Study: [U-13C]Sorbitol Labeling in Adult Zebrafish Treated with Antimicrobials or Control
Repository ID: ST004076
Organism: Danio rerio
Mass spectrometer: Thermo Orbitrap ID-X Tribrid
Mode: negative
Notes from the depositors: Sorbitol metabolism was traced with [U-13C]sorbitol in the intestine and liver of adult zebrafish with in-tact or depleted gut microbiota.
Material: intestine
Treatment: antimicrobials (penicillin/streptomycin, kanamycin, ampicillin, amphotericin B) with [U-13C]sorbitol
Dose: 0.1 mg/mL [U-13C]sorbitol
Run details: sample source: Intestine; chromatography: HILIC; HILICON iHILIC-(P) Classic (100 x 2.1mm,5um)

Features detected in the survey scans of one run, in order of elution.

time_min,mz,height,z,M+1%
7.34,157.125,4.1e3,-,-
7.36,278.081,4.2e3,-,-
7.37,68.996,1.7e4,-,-
7.37,121.031,4.2e3,-,-
7.38,218.042,6.8e3,-,-
7.38,218.035,6.4e3,-,-
7.40,125.900,2.8e4,-,-
7.40,156.992,4.3e3,-,-
7.40,121.031,4.2e3,-,-
7.41,87.045,2.3e4,-,-
7.41,98.967,5.4e3,-,-
7.43,119.038,6.8e3,-,-
7.43,228.993,6.5e3,-,-
7.43,68.996,5.5e3,-,-
7.44,119.037,8.6e3,-,-
7.44,131.037,6.4e3,-,-
7.44,217.037,6.3e3,-,-
7.45,141.020,4.2e3,-,-
7.46,136.892,3.1e4,-,-
7.46,195.811,1.0e4,-,-
7.46,215.026,1.0e4,-,-
7.46,199.805,5.0e3,-,-
7.46,102.057,4.3e3,-,-
7.47,134.895,1.5e5,-,-
7.47,149.046,8.0e4,1,3
7.47,226.996,2.6e4,-,-
7.47,132.868,1.5e4,-,-
7.47,197.808,1.3e4,-,-
7.47,167.837,7.7e3,-,-
7.47,197.809,7.6e3,-,-
7.47,228.995,5.4e3,-,-
7.47,195.812,5.0e3,-,-
7.47,142.998,4.6e3,-,-
7.48,215.027,1.8e4,-,-
7.48,169.834,6.9e3,1,19
7.48,217.024,6.1e3,-,-
7.48,215.023,5.1e3,-,-
7.49,217.024,5.7e3,-,-
7.50,147.030,5.0e3,-,-
7.51,186.088,4.7e3,-,-
7.52,92.928,5.1e4,-,-
7.52,94.925,2.7e4,-,-
7.52,215.037,2.1e4,-,-
7.52,217.034,9.2e3,-,-
7.53,220.043,1.2e4,1,16
7.53,187.061,1.1e4,-,-
7.53,130.957,5.9e3,-,-
7.55,402.090,1.3e4,1,19
7.55,162.984,4.9e3,-,-
7.56,187.062,6.9e3,-,-
7.57,135.030,5.0e4,1,4
7.58,237.088,6.3e3,-,-
7.58,70.946,6.1e3,-,-
7.59,220.045,4.4e3,1,23
7.60,376.084,3.5e4,1,12
7.60,217.024,8.8e3,-,-
7.60,215.024,6.9e3,-,-
7.60,174.958,6.3e3,-,-
7.60,219.036,5.0e3,-,-
7.60,116.973,4.9e3,-,-
7.61,215.039,2.8e4,1,6
7.61,163.025,1.4e4,-,-
7.61,310.096,4.8e3,1,25
7.61,149.047,4.1e3,-,-
7.62,101.025,1.6e5,-,-
7.62,103.004,4.8e3,-,-
7.62,103.041,4.3e3,-,-
7.64,143.035,1.4e5,-,-
7.64,292.072,5.8e3,1,12
7.64,162.049,4.1e3,-,-
7.64,72.943,4.0e3,-,-
7.65,218.042,2.1e4,-,-
7.65,220.040,6.8e3,-,-
7.65,179.052,6.5e3,-,-
7.65,219.034,5.1e3,-,-
7.66,113.025,1.3e5,1,2
7.66,339.113,1.7e4,1,15
7.66,167.013,1.0e4,-,-
7.66,316.117,6.2e3,1,19
7.67,161.046,1.7e5,1,1
7.67,101.025,1.6e5,-,-
7.67,71.014,7.0e4,-,-
7.67,180.060,4.6e4,1,8
7.67,87.009,1.7e4,-,-
7.67,375.089,1.3e4,-,-
7.67,179.061,8.7e3,-,-
7.67,181.060,4.7e3,-,-
7.68,255.235,1.1e4,-,-
7.68,169.835,6.9e3,-,-
7.69,134.895,1.2e5,-,-
7.69,215.027,2.9e4,-,-
7.69,217.025,1.0e4,-,-
7.69,179.052,7.4e3,-,-
7.69,258.182,5.0e3,-,-
7.71,85.029,5.0e3,-,-
7.72,116.972,7.0e3,-,-
7.72,293.178,5.0e3,1,18
7.73,173.009,1.9e4,-,-
7.73,179.061,7.6e3,-,-
7.73,162.839,6.8e3,-,-
